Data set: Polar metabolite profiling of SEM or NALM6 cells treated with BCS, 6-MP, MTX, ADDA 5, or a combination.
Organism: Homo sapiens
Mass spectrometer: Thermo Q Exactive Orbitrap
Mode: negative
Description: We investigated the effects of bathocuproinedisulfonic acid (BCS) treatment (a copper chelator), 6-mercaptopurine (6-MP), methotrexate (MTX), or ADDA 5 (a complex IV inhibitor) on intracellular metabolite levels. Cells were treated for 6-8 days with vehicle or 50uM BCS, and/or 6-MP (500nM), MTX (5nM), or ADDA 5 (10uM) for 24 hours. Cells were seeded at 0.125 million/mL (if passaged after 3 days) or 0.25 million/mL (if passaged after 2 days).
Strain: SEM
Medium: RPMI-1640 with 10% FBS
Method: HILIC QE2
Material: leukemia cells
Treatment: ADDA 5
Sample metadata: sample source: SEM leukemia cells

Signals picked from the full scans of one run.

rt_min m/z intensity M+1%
4.28 259.873 8.4e5 -
4.28 227.013 5.5e5 -
4.29 164.019 2.1e6 -
4.29 168.046 1.4e6 -
4.29 147.016 9.8e5 -
4.31 139.024 1.8e6 -
4.31 233.977 1.3e6 -
4.31 340.953 1.0e6 -
4.31 227.011 9.2e5 -
4.31 230.009 7.9e5 -
4.31 263.972 7.4e5 -
4.31 260.094 7.2e5 -
4.34 153.989 1.9e6 -
4.34 126.987 9.7e5 -
4.34 258.031 8.7e5 -
4.36 261.216 2.5e6 -
4.36 257.951 9.8e5 -
4.36 261.223 7.5e5 -
4.36 258.189 3.7e5 -
4.36 406.018 4.5e5 -
4.38 246.969 5.6e5 -
4.39 257.955 2.9e6 -
4.41 139.987 3.0e6 -
4.41 123.988 2.8e6 -
4.41 201.022 2.8e6 -
4.41 151.995 1.8e6 -
4.41 475.002 1.8e6 -
4.41 178.988 1.1e6 -
4.41 286.971 1.0e6 -
4.41 87.996 9.2e5 -
4.41 92.014 7.2e5 -
4.43 261.974 3.3e6 -
4.43 228.009 2.0e6 -
4.43 140.991 1.3e6 -
4.43 293.968 1.0e6 -
4.43 200.984 9.0e5 -
4.45 277.996 2.7e6 -
4.45 395.179 2.3e6 -
4.45 395.007 2.2e6 -
4.46 183.972 1.9e6 -
4.46 176.019 1.5e6 -
4.46 258.874 1.2e6 -
4.46 230.003 9.0e5 -
4.48 395.168 3.2e6 -
4.48 214.996 3.2e6 -
4.48 398.967 2.6e6 -
4.48 260.969 2.6e6 -
4.48 243.990 2.5e6 -
4.48 155.968 1.9e6 -
4.48 154.996 1.8e6 -
4.48 155.977 1.7e6 -
4.48 310.977 1.5e6 -
4.48 108.005 1.3e6 -
4.48 217.982 1.2e6 -
4.50 259.963 1.6e6 -
4.51 164.990 3.4e6 -
4.51 258.004 3.3e6 -
4.51 258.998 2.3e6 -
4.51 262.983 1.8e6 -
4.51 167.989 1.6e6 -
4.51 247.977 1.5e6 -
4.51 170.959 1.4e6 -
4.51 76.748 1.3e6 -
4.51 246.969 1.0e6 -
4.53 394.756 3.4e6 -
4.53 230.996 1.3e6 -
4.53 188.985 3.4e6 -
4.53 394.931 3.3e6 -
4.53 794.937 3.1e6 -
4.53 138.970 2.7e6 -
4.53 206.991 2.5e6 -
4.53 215.988 2.5e6 -
4.53 139.024 2.3e6 -
4.53 243.985 2.3e6 -
4.53 164.019 2.2e6 -
4.53 229.016 2.2e6 -
4.53 274.000 2.1e6 -
4.53 257.951 1.9e6 -
4.53 198.015 1.9e6 -
4.53 306.843 1.8e6 -
4.53 175.976 1.3e6 -
4.53 241.974 1.2e6 -
4.53 125.999 1.1e6 -
4.55 822.913 3.0e6 -
4.55 124.988 3.0e6 -
4.55 189.980 2.0e6 -
4.55 258.024 1.8e6 -
4.55 394.923 1.8e6 -
4.55 233.978 1.6e6 -
4.55 305.978 1.3e6 -
4.55 153.947 1.3e6 -
4.55 114.970 9.1e5 -
4.55 230.976 8.7e5 -
4.55 244.007 8.0e5 -
4.58 82.996 2.2e6 -
4.58 167.006 1.6e6 -
4.58 139.030 1.3e6 -
4.58 307.130 1.2e6 -
4.58 157.012 1.0e6 -
4.60 277.995 2.8e6 -
